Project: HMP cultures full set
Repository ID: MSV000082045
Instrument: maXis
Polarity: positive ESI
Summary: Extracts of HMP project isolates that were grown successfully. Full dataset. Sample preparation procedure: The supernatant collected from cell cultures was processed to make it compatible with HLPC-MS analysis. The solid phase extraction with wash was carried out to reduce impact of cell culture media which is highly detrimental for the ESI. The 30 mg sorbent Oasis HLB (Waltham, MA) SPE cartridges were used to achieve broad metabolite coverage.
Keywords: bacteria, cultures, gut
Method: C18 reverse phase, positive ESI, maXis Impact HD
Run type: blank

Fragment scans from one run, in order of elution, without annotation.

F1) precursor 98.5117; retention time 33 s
strong (>30%): 87.0031 88.0228 96.0091
medium (5-30%): 77.9990 79.0165 86.0023 90.9570 97.0109

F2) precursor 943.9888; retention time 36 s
strong (>30%): 943.9904
medium (5-30%): 141.0483 142.9812 165.0614 322.9955 323.9714 328.8815 362.8347 403.0040 429.0727 431.1062 437.9246 452.8230 482.0929 513.9586 568.7703 576.8303 578.0083 679.7379 681.6426 704.0059 705.9377 709.8067 747.9614 753.0458 782.2991 789.5167 828.7210

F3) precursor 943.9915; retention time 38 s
strong (>30%): 943.9941
medium (5-30%): 177.8625 181.0924 220.0929 223.0457 227.0205 237.1087 246.0657 344.9786 381.0499 484.2290 505.1524 542.3443 563.3329 588.8099 608.6411 621.0410 709.1331 715.6514 746.6720 752.9139 817.0924 852.8160 894.0891
weak (<5%): 234.1321 237.1338 432.9058 482.8769

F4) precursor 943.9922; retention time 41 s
strong (>30%): 943.9895
medium (5-30%): 132.9876 219.1192 233.1228 243.0393 251.1526 267.1096 387.8481 408.1536 433.0197 455.9913 479.8893 522.7734 607.8867 616.8382
weak (<5%): 80.9476 134.9973 177.0287 342.9429 368.8824 403.0949 548.9946 554.8597 597.3572 598.6211 671.8774 762.6898 856.7136

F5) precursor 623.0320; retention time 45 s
strong (>30%): 243.9408 245.9379 246.9243 477.9861 540.0048 623.0328
medium (5-30%): 164.9557 182.9702 204.9735 212.9112 225.9303 227.9286 228.9083 241.9455 244.9206 247.9331 248.9205 265.9474 287.9564 289.9401 290.9285 331.9564 351.9601 393.9735 415.9744 455.9833 475.9933 558.0168

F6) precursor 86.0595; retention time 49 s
strong (>30%): 86.0577
medium (5-30%): 86.0242 86.0948

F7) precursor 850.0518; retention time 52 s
strong (>30%): 808.0009
medium (5-30%): 84.9585 182.9503 183.9547 190.9659 228.9025 229.9263 240.7891 245.9344 246.9231 318.9391 319.9359 334.9770 356.9038 369.9310 411.9940 444.9665 511.1805 515.9500 523.9597 644.0131 660.8274 675.9903 695.0085 807.8613 809.0149 810.0152 850.0546

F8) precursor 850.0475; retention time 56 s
strong (>30%): 807.9980 808.9991
medium (5-30%): 96.0210 157.9004 175.9843 225.0480 226.8593 247.9313 354.0880 363.9676 387.0239 431.9413 441.9428 442.7166 449.9406 466.8674 522.8769 524.9431 543.9576 544.4642 632.9910 643.0880 675.9774 693.9944 700.7430 808.3773 810.0062 850.0443

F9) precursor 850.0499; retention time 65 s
strong (>30%): 808.0081
medium (5-30%): 101.9918 155.9764 181.0219 233.1273 236.9663 245.9351 246.9070 249.9059 299.9323 318.9316 358.9391 366.9856 409.9433 457.1233 485.4879 505.9379 511.9511 543.9542 575.8408 635.9630 675.9805 716.0117 809.0210
weak (<5%): 106.0256 170.9677 182.9671 275.8893

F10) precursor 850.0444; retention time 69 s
strong (>30%): 808.0037
medium (5-30%): 108.0404 144.0059 154.0062 169.9717 175.0374 184.9665 228.9196 233.1223 243.9351 245.9394 246.9250 247.9194 267.0010 268.8676 273.0373 317.9370 339.0488 372.9876 431.9434 478.9903 507.0749 543.9734 583.9698 627.9578 644.0055 808.9985 810.0020

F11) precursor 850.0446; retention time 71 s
strong (>30%): 807.9988
medium (5-30%): 164.9713 174.9396 184.9733 212.9174 222.0087 243.8939 243.9463 245.9354 247.9368 248.9172 271.0945 353.9435 426.9922 644.0062 655.9839 675.9846 693.9876 807.2575 808.9978
weak (<5%): 255.9825 365.3481 449.9361 508.4093 546.8767 588.7670 598.0208 676.9933

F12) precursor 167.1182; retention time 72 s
strong (>30%): 84.9590 139.1217 167.1195
medium (5-30%): 97.0375 105.0626 110.0845 114.0144 121.0744 124.0823 125.0771 137.1088 138.0499 138.9853 141.0988 143.9971 144.9549 149.1121 151.0828 153.0160 158.9561 162.0091
weak (<5%): 97.9876 136.0929 151.0647

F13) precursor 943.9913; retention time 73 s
strong (>30%): 943.9924
medium (5-30%): 122.0985 164.9643 194.0779 220.1108 233.1274 258.9371 346.8077 377.8366 408.9649 415.9067 501.1073 519.0626 587.8157 662.8289 770.7088 777.2384 810.7122 898.6368 904.6544 940.7389
weak (<5%): 267.1142 327.1577 498.7317 651.6393 806.7846 928.6785 934.5118

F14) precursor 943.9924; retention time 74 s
strong (>30%): 943.9892
medium (5-30%): 303.1152 494.6919 554.9324 637.4373 644.8492 681.2773
weak (<5%): 167.0282 190.9872 204.9315 245.0423 251.1381 253.0723 315.1747 325.8946 337.0607 440.8864 538.6755 568.7986 633.8960 683.8691 686.6270 694.0862 708.8971 741.7288 749.2962 768.3031 941.3174

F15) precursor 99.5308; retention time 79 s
strong (>30%): 87.0030 88.0239 96.0097 97.0266
medium (5-30%): 79.0174 90.9493 97.0014

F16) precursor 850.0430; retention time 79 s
strong (>30%): 808.0005
medium (5-30%): 155.0271 180.9747 212.9191 225.0344 233.1324 237.1438 240.9013 248.9155 254.9659 267.9956 269.9406 300.9580 355.0862 368.9529 489.8641 585.5093 614.9131 644.0215 655.9632 675.9236 675.9857 693.9927 808.9898 809.0250 809.5403 813.5640 850.0463

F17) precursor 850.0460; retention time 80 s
strong (>30%): 808.0021
medium (5-30%): 131.9613 132.9848 146.9719 189.0517 211.1455 219.1103 233.1206 245.9393 248.9154 291.0747 344.9477 359.9500 371.1089 371.2493 415.0692 431.9561 543.9637 598.6428 599.5978 635.9734 638.8353 644.0042 665.7781 675.9875 692.4211 809.0087 850.0376

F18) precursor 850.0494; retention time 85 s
strong (>30%): 808.0074 809.0001
medium (5-30%): 212.9144 227.0028 232.1167 233.1246 234.9734 242.9318 243.9339 244.9234 245.9440 249.0388 251.9183 279.0292 355.2333 378.8961 459.8499 473.4305 480.9039 482.9891 543.9680 566.3336 598.8073 655.9908 675.9886 680.8998 692.3787 850.0440

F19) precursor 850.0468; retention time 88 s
strong (>30%): 808.0023
medium (5-30%): 245.9394 251.0819 372.1066 563.9671 809.0010 850.0396
weak (<5%): 126.0919 185.9494 208.9587 216.9576 273.0991 289.9219 297.9270 298.0677 338.9125 342.9922 345.8106 410.7921 417.7412 421.9042 451.9526 467.0507 543.9664 644.0331 675.9868 789.9619 813.1947

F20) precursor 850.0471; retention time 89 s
strong (>30%): 808.0062
medium (5-30%): 175.9891 205.1010 212.9206 219.1161 223.1178 234.9641 236.9576 243.9330 245.9372 246.9197 258.9604 287.0175 299.0606 309.9604 320.8989 328.9667 339.9077 368.9241 369.9795 431.9495 436.9212 444.8282 538.9412 543.9511 563.9817 675.9820 808.9855

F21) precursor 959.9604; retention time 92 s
strong (>30%): 957.9884
medium (5-30%): 224.1191 229.9907 239.0828 247.9384 268.0921 270.8703 270.9600 320.9193 446.9174 458.9143 462.7985 465.9316 501.7719 519.9341 525.9678 592.9600 613.8574 617.2458 650.3726 660.8290 679.1028 698.9081 703.2518 789.9873 796.4008 804.6581 822.6090

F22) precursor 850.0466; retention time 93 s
strong (>30%): 807.9961 809.0074
medium (5-30%): 164.9583 167.0614 245.9366 246.9208 299.9259 355.0980 359.9443 391.9720 464.7734 525.6753 675.9749 693.9863 694.8916 850.0493
weak (<5%): 185.9483 216.9478 258.9819 365.8198 441.0515 447.4023 448.8962 451.9265 562.0201 586.9428 615.9689 773.8954

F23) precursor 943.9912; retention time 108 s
strong (>30%): 943.9956
medium (5-30%): 303.1631 444.0050 580.8495 612.6664 908.6417
weak (<5%): 179.0809 258.9490 314.0560 415.9276 428.8409 429.0047 446.0902 456.8762 464.8384 520.8020 552.9732 600.8317 666.0227 668.9059 671.8280 672.7601 682.8932 686.1083 709.4157 716.8861 785.0261 833.8488

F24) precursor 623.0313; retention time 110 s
strong (>30%): 245.9381 246.9203 247.9353 331.9485 393.9718 415.9785 455.9897 540.0125 623.0297
medium (5-30%): 182.9733 204.9701 210.9167 227.9289 241.9438 243.9394 244.9140 254.9296 267.9420 290.9327 291.9389 311.9512 333.9502 349.9667 351.9616 475.9973 477.9520 477.9967 558.0146

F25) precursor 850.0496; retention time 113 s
strong (>30%): 807.9993
medium (5-30%): 175.9915 212.9146 227.9285 233.1246 234.9615 237.1412 245.9372 248.9185 264.9365 265.0464 291.9392 359.2682 458.8232 471.9632 543.9427 544.9669 555.3533 558.4654 592.6392 675.9749 676.9646 695.9369 807.7969 807.8546 809.0011 809.9879 850.0391

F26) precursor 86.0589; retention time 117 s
strong (>30%): 86.0598
medium (5-30%): 84.9591 85.0226
weak (<5%): 86.0963

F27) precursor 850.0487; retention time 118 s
strong (>30%): 808.0003
medium (5-30%): 137.0195 161.0989 164.9581 212.9143 224.1129 227.9248 227.9463 228.9141 236.9603 245.9419 246.9195 247.9380 264.9310 307.9830 319.9299 338.3953 357.9245 370.8065 451.9591 475.0797 644.0087 675.9799 694.0025 808.0712 809.0173 824.8699 850.0435

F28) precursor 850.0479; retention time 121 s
strong (>30%): 808.0024
medium (5-30%): 153.0065 223.0783 228.9147 237.1413 244.9267 246.9201 249.8977 251.0774 299.0541 299.0814 319.9330 355.0627 437.0557 451.9407 546.8246 559.0586 563.9725 600.9066 610.5269 644.0117 675.9794 809.0019 850.0490
weak (<5%): 219.1223 233.9950 256.9071 443.2607

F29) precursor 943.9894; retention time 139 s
strong (>30%): 185.0388 195.9155 237.1217 268.1132 285.1119 326.7958 368.9959 417.1108 443.1030 447.9066 450.7920 476.8642 492.7880 497.1588 517.9764 532.6711 533.6999 539.4108 548.8494 577.0050 582.7858 634.1818 648.8080 674.4622 733.1603 737.4448 775.4953 933.6698

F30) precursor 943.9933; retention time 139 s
strong (>30%): 943.9908
medium (5-30%): 120.9822 135.0008 188.9620 203.0435 294.1085 321.0067 321.0472 324.8564 338.9083 370.8378 374.8598 392.8980 402.8716 422.8971 427.3847 429.0867 429.8216 467.2370 499.8915 534.9517 543.1356 566.8757 611.0717 642.9954 697.7412 804.7786 918.7992

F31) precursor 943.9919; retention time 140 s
strong (>30%): 943.9911
medium (5-30%): 95.0098 100.9474 214.9767 233.1357 251.0791 256.8962 308.9086 310.9197 338.9811 358.9120 377.2938 417.9510 425.9050 460.8644 461.0455 560.9094 573.8636 581.0013 595.0468 633.8920 658.0320 662.5563 678.2667 681.0152 764.8888 797.3301 828.6708

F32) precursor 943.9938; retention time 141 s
strong (>30%): 943.9892
medium (5-30%): 169.0481 174.0200 174.0548 226.9601 237.1163 301.0685 316.9221 327.0674 336.1636 367.0320 368.8990 384.9688 403.2376 409.2061 412.2650 428.0506 484.7978 529.0465 541.9279 593.4533 600.9727 604.9412 626.8903 628.2755 632.2168 658.8767 920.1405

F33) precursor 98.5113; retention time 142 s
strong (>30%): 87.0036 96.0086
medium (5-30%): 79.0162 87.0453 87.0729 88.0211 90.9457
weak (<5%): 96.1320

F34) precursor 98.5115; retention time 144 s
strong (>30%): 88.0227 96.0096
medium (5-30%): 79.0162 82.0217 83.9725 87.0035

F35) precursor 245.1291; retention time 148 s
strong (>30%): 154.0733 245.1321
medium (5-30%): 81.0706 91.0520 113.0983 116.9593 120.0856 158.9758 178.9212 181.0387 181.1071 184.1458 186.0933 202.9993 210.0788 211.0040 217.1280 219.0263 235.8735

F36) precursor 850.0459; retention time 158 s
strong (>30%): 807.9948
medium (5-30%): 154.0751 167.0554 175.9996 182.9816 228.9112 245.9442 249.8849 299.0593 302.9658 339.9478 349.8790 359.0262 371.0263 427.9580 453.2020 481.2289 500.9528 535.2180 655.9827 675.9841 738.7429 744.9086 809.0089 809.0958 810.2603 842.8889 850.0564

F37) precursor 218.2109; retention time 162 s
strong (>30%): 218.2140
medium (5-30%): 88.0703 127.0084 153.0547 167.0248 174.1000 174.1840 176.0000 193.1201 197.0123 198.9205 199.1862 200.1950 202.0107 207.0505
weak (<5%): 147.0627

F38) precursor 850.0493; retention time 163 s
strong (>30%): 808.0051
medium (5-30%): 132.9858 156.1252 182.9757 228.9110 245.9358 265.0255 267.1127 299.9359 301.0583 323.9286 337.9521 351.1280 360.2579 403.8557 443.3059 449.9653 520.8668 543.9540 567.3325 585.5645 653.6905 655.2420 675.9771 691.0140 806.7144 809.0007 845.8792

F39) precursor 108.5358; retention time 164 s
strong (>30%): 86.0057 87.0035 96.0086
medium (5-30%): 78.0011 97.0319 98.0186 105.0142

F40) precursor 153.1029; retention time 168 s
strong (>30%): 153.1047
medium (5-30%): 110.0128 122.0829 123.0895 124.0782 125.0782 135.0651 135.0900 136.0940 142.0379
weak (<5%): 101.0244 110.0825 119.0239 121.0793 130.9997 138.0687 140.0436 142.9786 151.0417

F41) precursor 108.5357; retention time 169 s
strong (>30%): 95.0112 96.0084
medium (5-30%): 87.0052

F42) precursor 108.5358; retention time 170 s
strong (>30%): 86.0067 87.0045 96.0094
medium (5-30%): 77.9975 81.0294 91.0525 95.0303

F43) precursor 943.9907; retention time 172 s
strong (>30%): 943.9969
medium (5-30%): 152.0813 210.9725 214.9566 221.0713 223.1073 244.0963 321.9173 341.2292 344.8947 345.0038 349.1443 372.9813 382.0665 413.0805 436.9799 450.9540 483.3442 500.4195 521.3096 569.0848 584.2551 598.0023 665.0895 744.9741 783.3723 823.7766 940.6765

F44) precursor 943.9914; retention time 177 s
strong (>30%): 943.9953
medium (5-30%): 233.1025 233.1337 250.8905 298.9192 301.8394 306.9208 329.0469 405.9149 424.4464 447.3237 498.8081 522.9277 536.1212 556.8682 567.0234 583.1512 589.0081 592.9220 598.1298 614.6063 684.5185 693.6642 695.1627 725.7258 803.2259 909.4178 935.1646

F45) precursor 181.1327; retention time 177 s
strong (>30%): 181.1362
medium (5-30%): 85.0784 110.0644 121.0768 122.0678 124.9558 131.9678 133.0732 133.9523 135.0916 138.0672 139.0857 140.0747 141.9599 153.1391 160.9798 162.0940 163.1469 165.1063 167.0349 175.9863

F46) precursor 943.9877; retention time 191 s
strong (>30%): 943.9858
medium (5-30%): 129.0522 181.9721 206.9487 260.9778 264.8788 267.1103 278.8965 286.9791 301.1535 332.8997 389.8454 430.8944 464.8650 474.8808 492.9352 495.5634 518.8978 519.0767 549.7318 600.8219 613.9091 650.6333 668.0985 714.9985 715.1922 757.9435 858.9374

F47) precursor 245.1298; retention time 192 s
strong (>30%): 245.1305
medium (5-30%): 84.9599 100.0803 111.0788 120.0811 126.0768 154.0701 172.1143 175.0258 177.0044 185.0389 189.0183 200.1664 215.0241 215.1213 217.1231 221.0908 221.8852 226.1789 228.2308 240.9074 242.0100

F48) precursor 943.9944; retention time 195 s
strong (>30%): 943.9893
medium (5-30%): 120.0798 131.0026 178.8662 183.1182 248.8920 264.9154 271.0143 290.9285 294.0020 301.2165 318.9306 335.1794 392.0261 410.8003 436.2493 470.8533 508.2145 520.1255 531.8488 546.9105 584.6899 623.9921 642.9324 671.0488 677.2335 727.8024 934.5081

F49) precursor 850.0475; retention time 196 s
strong (>30%): 808.0027
medium (5-30%): 129.0509 148.0702 164.9620 190.8578 198.0102 223.0679 241.9501 243.9404 245.9371 247.9288 249.9028 252.9668 272.1089 299.9255 308.8759 337.0880 378.9536 382.0016 470.8919 543.9645 574.7286 635.9549 638.2485 655.9907 675.9845 803.6137 809.0027

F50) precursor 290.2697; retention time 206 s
strong (>30%): 290.2715
medium (5-30%): 88.0747 90.9762 106.0839 118.0891 119.0683 148.0448 149.0930 165.1408 169.0232 171.0183 187.9957 197.9272 200.9877 209.0098 215.1595 221.0347 227.0582 242.2505 245.9878 248.1110 250.9342 254.2397 272.2461 275.0732
weak (<5%): 197.8466 223.1207

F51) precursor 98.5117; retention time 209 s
strong (>30%): 96.0088
medium (5-30%): 79.0166 87.0056 87.0503 88.0220 94.1258
weak (<5%): 96.0648
